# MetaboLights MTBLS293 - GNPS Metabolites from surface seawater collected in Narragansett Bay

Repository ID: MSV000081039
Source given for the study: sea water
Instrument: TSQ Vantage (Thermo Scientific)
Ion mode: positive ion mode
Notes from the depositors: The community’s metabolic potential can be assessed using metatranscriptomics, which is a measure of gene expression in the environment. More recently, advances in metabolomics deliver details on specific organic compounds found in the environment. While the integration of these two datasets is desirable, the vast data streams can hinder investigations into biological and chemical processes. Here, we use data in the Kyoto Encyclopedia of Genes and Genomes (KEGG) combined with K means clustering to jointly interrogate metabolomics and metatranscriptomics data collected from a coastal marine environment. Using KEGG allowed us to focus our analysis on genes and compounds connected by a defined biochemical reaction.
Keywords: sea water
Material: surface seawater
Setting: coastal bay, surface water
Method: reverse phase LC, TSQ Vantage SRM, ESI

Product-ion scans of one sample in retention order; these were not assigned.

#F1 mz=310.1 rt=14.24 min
         m/z    INTENSITY
       165.1            2
       174.9            5
       177.2            2
       186.0            3
       210.2            4
       215.4            5
       225.1            6
       225.7            7
       230.2            7
       242.2            3
       249.0            2
       252.9            4
       254.2            7
       263.9          100
       264.5            6
       268.9           26
       273.0            4
       273.8            2
       274.8            3
       278.2            2
       291.3           20
       292.1           21
       293.0           17
       301.5           11

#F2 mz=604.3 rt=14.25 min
         m/z    INTENSITY
       375.0            3
       468.2            2
       485.5            2
       486.2           52
       550.2           17
       568.3           43
       586.1          100
       586.7            3

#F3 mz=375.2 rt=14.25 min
         m/z    INTENSITY
       133.0            2
       163.1            4
       223.0           24
       293.1           20
       310.9            8
       311.4            3
       339.2           17
       357.0          100
       357.6            4

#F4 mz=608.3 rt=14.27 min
         m/z    INTENSITY
       281.3            5
       373.1            9
       453.2           10
       456.3            3
       474.1           30
       492.1           45
       514.0            2
       554.2           13
       572.2           57
       590.1          100
       590.6            2

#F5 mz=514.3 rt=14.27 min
         m/z    INTENSITY
       215.1           17
       391.2            4
       479.2           65
       496.2            5
       497.1          100

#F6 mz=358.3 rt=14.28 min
         m/z    INTENSITY
       115.9           11
       118.2            8
       125.1           15
       131.3           15
       157.0           16
       162.9           13
       164.0           17
       175.2           11
       193.2            7
       206.3           12
       209.2           16
       223.1           27
       224.1           58
       225.2          100
       227.4           19
       228.1           11
       235.3            9
       245.2           17
       247.3            8
       251.4            8
       263.0           21
       273.2            8
       276.9           22
       277.5           22
       278.3            8
       294.2           10
       295.3           83
       299.3           39
       313.1           64
       315.9           26
       322.3           16
       323.1           12
       327.1           22
       339.2           52
       340.3           43
       341.1           21

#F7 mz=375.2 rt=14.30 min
         m/z    INTENSITY
       223.1           13
       224.1           18
       293.3            3
       294.2           21
       312.2            8
       331.9            2
       339.1            2
       340.2           14
       348.1            2
       349.3            2
       357.0           14
       358.0          100
       358.8            8
       359.7            2

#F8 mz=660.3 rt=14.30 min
         m/z    INTENSITY
       330.8          100
       332.3            6
       374.8           86
       377.8           16
       389.2            5
       418.9            3
       476.1           10
       507.1           29
       509.7           17
       511.0           33
       545.1            4
       562.4           29
       580.3           50
       614.1           16
       641.4           15
       642.4           15

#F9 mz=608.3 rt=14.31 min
         m/z    INTENSITY
       356.1            3
       391.0            5
       392.2            4
       443.3            4
       454.2            9
       471.0            2
       472.2            2
       474.2            6
       475.2           30
       491.0            6
       492.3            5
       493.0           31
       505.4            3
       521.3            3
       549.3            3
       555.1            7
       555.8            4
       571.6            4
       573.2           39
       590.2            2
       591.1          100
       592.1            5
       593.0            4

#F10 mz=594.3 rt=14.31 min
         m/z    INTENSITY
       184.0            3
       328.7            4
       391.2            3
       458.0            5
       460.8            3
       476.2          100
       478.2            3
       480.3            4
       491.2            2
       502.2            4
       504.5            2
       538.0            2
       540.5           12
       552.7            3
       557.9           14
       558.4           52
       575.3           11
       576.3           88
       577.4            9

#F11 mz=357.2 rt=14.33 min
         m/z    INTENSITY
       132.9           13
       161.0            5
       163.1           21
       196.7            2
       201.8            3
       205.2            9
       217.0            7
       223.0          100
       224.2            2
       227.2            4
       235.1           16
       269.1            5
       275.1            4
       277.0            4
       278.3            3
       293.2            3
       297.2            2
       301.1            3
       307.2            3
       308.4            2
       311.0            7
       314.3            3
       328.8            3
       339.2           81
       340.0            3

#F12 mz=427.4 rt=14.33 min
         m/z    INTENSITY
       129.0           63
       140.9            5
       146.9            6
       148.9            5
       155.0            2
       191.3            2
       207.1            3
       241.3            4
       251.2            8
       255.6            4
       269.0          100
       273.2            3
       281.3            6
       287.2           92
       301.3            3
       309.2           13
       315.1            2
       317.2            2
       329.3            3
       339.2            2
       346.1            2
       356.1            2
       359.0            4
       364.2            7
       370.2            3
       381.0           12
       391.2           52
       392.0            4
       409.1           18
       410.3           21
       417.8            5

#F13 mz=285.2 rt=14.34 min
         m/z    INTENSITY
       109.1           22
       127.0           76
       154.9            2
       158.9            5
       197.0           11
       199.2            3
       222.2            2
       227.1            3
       238.8            3
       240.2            8
       241.0            3
       243.2            3
       244.1            6
       249.1            4
       257.3            2
       267.0          100
       272.3            4
       276.2            2
       283.3            5
       285.1            5

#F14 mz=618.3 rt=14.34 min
         m/z    INTENSITY
       184.0           14
       185.1            7
       365.2            2
       369.2            2
       485.2            4
       503.2           20
       523.4            4
       540.9            3
       547.4            3
       555.1            6
       565.3            8
       572.6            3
       580.8           10
       582.2            8
       583.2           20
       584.0            2
       600.3           13
       601.2          100

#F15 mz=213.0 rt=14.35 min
         m/z    INTENSITY
        88.0            8
        93.8            8
        95.0            6
        97.2            2
       107.1            3
       110.9            3
       118.8            7
       131.1            8
       139.3            2
       153.0            3
       154.9            3
       157.1            4
       163.2            8
       166.8          100
       168.2            2
       170.1           16
       170.9            4
       171.8           12
       177.2            6
       181.0            6
       185.1            4
       192.0            3
       194.1            2
       195.0           62
       196.2            3
       213.1           20

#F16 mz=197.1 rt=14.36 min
         m/z    INTENSITY
       107.1            3
       133.0            3
       135.0           58
       155.0            2
       161.0           13
       169.0            2
       176.2           10
       179.0          100
       184.8            3

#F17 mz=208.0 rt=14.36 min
         m/z    INTENSITY
        74.0            3
        87.2            6
        89.7            5
       100.1            6
       100.9            3
       108.0            3
       109.9            8
       120.9            9
       124.1            3
       131.2            7
       134.2            4
       136.2            3
       138.0            2
       144.1            5
       146.0            5
       147.0            9
       148.3            9
       149.0           45
       150.1            2
       152.1            5
       160.1            6
       160.9            3
       162.4            5
       165.1            8
       166.0           10
       166.9          100
       178.9            4
       180.1            6
       184.9            9
       187.0           13
       187.6           19
       189.2            6
       190.0           45
       191.2            7
       192.5            6
       208.0           12

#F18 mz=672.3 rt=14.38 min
         m/z    INTENSITY
       241.1           16
       268.1           82
       318.0           25
       383.6          100
       406.2           33
       457.5            7
       477.2            4
       534.5           27
       538.1           15
       573.3            4
       574.4           95
       575.4           13
       609.0           13
       613.4           32
       629.4           26
       637.1           58
       637.7           19
       655.0           28

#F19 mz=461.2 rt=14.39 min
         m/z    INTENSITY
       335.1          100
       336.1           17
       415.2            2
       443.2            3
       461.2           15

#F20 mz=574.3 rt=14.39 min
         m/z    INTENSITY
       184.1           36
       308.6            3
       352.0            2
       359.3            2
       420.1            3
       476.2           21
       477.3            2
       499.9            3
       507.0            2
       516.5            6
       520.5            3
       528.1            3
       538.2            4
       538.9            3
       556.2          100
       559.8            3

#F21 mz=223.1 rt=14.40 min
         m/z    INTENSITY
        67.0            3
        68.9           18
        71.9            5
        82.9           31
        98.9           10
       124.9           51
       141.2            3
       149.1            4
       163.0          100
       164.6            2
       165.1            6
       166.8            8
       177.0           74
       178.1            9
       178.9            5
       181.0           10
       182.0            5
       187.1            2
       195.1            6
       202.5            3
       205.1           25
       223.0            6

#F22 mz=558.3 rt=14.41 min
         m/z    INTENSITY
       215.0           25
       303.0            5
       347.3            3
       391.4            4
       435.1            6
       523.2          100
       540.0            3
       541.1           95

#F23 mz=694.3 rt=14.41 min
         m/z    INTENSITY
       498.2           40
       538.2            2
       574.0            3
       596.1          100
       614.2           43
       676.9            2

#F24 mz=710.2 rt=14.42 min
         m/z    INTENSITY
       240.2            3
       355.3            8
       389.3           16
       526.9           23
       527.4           24
       540.1           20
       582.3           51
       612.2           93
       628.3           48
       630.6           26
       645.8            6
       651.0          100
       664.7           43
       665.4           22
       673.7           21
       678.9           15
       692.5           17
       693.0           79

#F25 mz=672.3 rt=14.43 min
         m/z    INTENSITY
       199.2           34
       279.2            4
       348.4           33
       371.8           12
       453.3           13
       454.8            8
       476.3           18
       498.5           40
       513.4           10
       517.4           12
       526.6           47
       554.3           28
       593.0           24
       594.1           83
       602.7           34
       630.1           30
       635.2           21
       639.3           24
       644.1           27
       655.1           15
       656.5          100
       665.7           46

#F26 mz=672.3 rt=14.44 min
         m/z    INTENSITY
       244.0           31
       456.2            4
       489.4            8
       520.0           19
       531.7           11
       541.9           20
       552.1           30
       552.8           33
       558.3           32
       572.1           13
       574.3           24
       582.7           26
       592.2          100
       612.2            4
       618.4           63
       626.1           45
       632.7           60

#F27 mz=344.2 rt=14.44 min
         m/z    INTENSITY
       129.1            4
       132.3            4
       173.0            3
       186.9            3
       189.0            6
       197.2            8
       201.0            7
       211.1            9
       214.2            4
       215.2            9
       219.4            5
       221.3            3
       227.0            3
       233.1           34
       235.2            3
       237.1           27
       239.0           14
       245.2            9
       251.0           52
       255.1           45
       270.2            4
       273.0          100
       281.2           18
       282.1            4
       285.1            3
       288.3            4
       290.6            5
       291.1           99
       298.7            7
       304.0            7
       308.1            7
       308.9           62
       326.3           18
       327.1           12
       330.0            4
       337.7            9

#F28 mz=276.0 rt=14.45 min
         m/z    INTENSITY
       171.0            2
       189.2            5
       193.1            5
       198.0            3
       206.0            3
       208.1            5
       212.1            3
       215.0           15
       215.9           11
       220.0            3
       230.0           17
       230.7            5
       233.2            2
       234.9          100
       241.3            4
       247.0            7
       252.4           13
       256.8            4
       257.5            3
       258.2           15
       258.8            5
       259.3            7
       276.2           17

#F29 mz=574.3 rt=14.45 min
         m/z    INTENSITY
       184.0           54
       185.0           11
       308.0            2
       324.9            3
       415.0            8
       439.6            2
       443.3            8
       455.2            3
       461.1            9
       470.4            9
       474.0            9
       477.4           15
       487.1            4
       537.8           17
       538.6            5
       539.2           53
       555.9            8
       556.4           24
       557.3          100
       558.3            3

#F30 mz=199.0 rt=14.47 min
         m/z    INTENSITY
        66.9           10
        68.9           26
        69.9            7
        70.9            8
        72.0            8
        78.9           18
        81.0           32
        83.0           63
        83.9            7
        86.0           12
        92.9           36
        93.9            6
        94.9           34
        95.9           12
        97.0           65
        97.9            7
        99.9           29
       106.9           28
       108.0           11
       109.0           10
       111.0           30
       114.0           21
       121.0           30
       122.1            7
       123.0            5
       124.9           14
       128.0           11
       135.0           14
       138.9            6
       156.1            6
       157.0           10
       158.0           81
       163.2           14
       180.0            7
       181.1           50
       199.2          100

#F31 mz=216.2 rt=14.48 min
         m/z    INTENSITY
       121.1            2
       134.9            2
       154.1            3
       167.6            6
       169.5            5
       171.2           13
       173.8            7
       174.9           31
       179.8            5
       185.8            5
       195.3           10
       198.0          100
       198.9           22
       216.0           32

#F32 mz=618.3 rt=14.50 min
         m/z    INTENSITY
       184.1           10
       429.2            2
       484.2            3
       502.3           28
       542.3           24
       560.1            3
       564.1            4
       582.3           42
       600.3          100

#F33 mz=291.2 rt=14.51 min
         m/z    INTENSITY
       106.9            3
       131.1            5
       137.1            2
       144.9            3
       158.9            2
       163.1            7
       171.2            3
       174.9            7
       184.0            2
       185.1            6
       189.1            4
       191.2            5
       195.1            3
       197.1            2
       199.2            6
       201.1            3
       203.1            7
       207.0            8
       213.3            6
       217.1            3
       219.1           14
       227.1            4
       230.0            2
       231.1            5
       232.0            6
       233.2           10
       237.1           10
       245.2           10
       246.3            3
       249.9            6
       255.2           19
       263.0            6
       272.1            2
       273.1          100
       273.9            4

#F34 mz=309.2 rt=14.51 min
         m/z    INTENSITY
        96.9            2
       116.9           26
       145.2            3
       174.8           12
       176.3            3
       185.1            3
       190.1            3
       191.2            5
       193.0            3
       194.9            2
       197.1            3
       215.0            5
       227.2            3
       229.7            3
       233.1            4
       235.1            5
       237.4            7
       239.4            3
       245.3            2
       248.7            5
       250.9            7
       254.9           10
       260.4            3
       263.2            6
       273.2           51
       280.0            6
       283.1            3
       287.8           15
       291.1          100
       292.2            4
       309.0            9

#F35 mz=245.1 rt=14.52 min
         m/z    INTENSITY
       100.9            4
       110.9           40
       123.0            2
       125.1            7
       129.0           13
       150.9            3
       169.0           64
       187.0          100
       200.1            3
       227.1           53
       245.3            2

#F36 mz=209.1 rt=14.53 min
         m/z    INTENSITY
       108.9           29
       112.7            3
       123.0            9
       127.0           19
       135.0           17
       149.1            3
       150.1            3
       151.1            3
       152.9           20
       163.0            6
       163.8            5
       167.0           15
       168.0            5
       173.3            5
       177.1            3
       181.2            8
       188.2            4
       191.1          100
       192.0            6
       209.2           27

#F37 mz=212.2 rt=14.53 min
         m/z    INTENSITY
        94.0            5
       114.0            4
       119.0            4
       121.0            8
       128.0            2
       131.0            3
       149.0           27
       167.0           31
       170.1            6
       170.8            5
       176.0            3
       191.7            2
       194.0          100
       195.0           12
       212.1           32

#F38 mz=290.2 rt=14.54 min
         m/z    INTENSITY
       145.8            3
       148.1            3
       164.2            9
       179.8            8
       184.3           10
       198.1            8
       200.0            8
       202.0            8
       219.8            9
       227.1           14
       231.8            9
       235.0           11
       245.1          100
       248.2           26
       248.7           16
       249.2           11
       258.1            4
       259.4           11
       260.3            3
       262.4            7
       263.3            4
       266.5            8
       268.8            7
       272.0           82
       273.1           48
       275.4           11
       280.6            7
       290.0           19

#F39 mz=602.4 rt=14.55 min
         m/z    INTENSITY
       215.0           14
       259.1            3
       303.2            7
       347.3            8
       391.2            3
       435.2            7
       479.2            7
       523.3            9
       566.2            2
       566.7            3
       567.3          100
       584.2            6
       585.2           69
       589.9            5

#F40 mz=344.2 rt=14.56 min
         m/z    INTENSITY
       150.9            6
       187.1            4
       197.0            3
       198.2            4
       199.1            4
       207.2            4
       210.4            6
       212.1           12
       216.0           12
       217.1            5
       223.4            9
       225.2            6
       227.1           40
       228.0            7
       234.2           23
       237.2            3
       238.3           27
       240.4            4
       251.1           12
       252.1           58
       255.2            8
       256.2           33
       271.0            5
       274.1           73
       281.4            3
       285.1            4
       291.2           15
       292.1          100
       299.2           23
       301.1            9
       304.1            4
       309.2           31
       309.9           61
       313.1            4
       317.3            7
       327.1           49
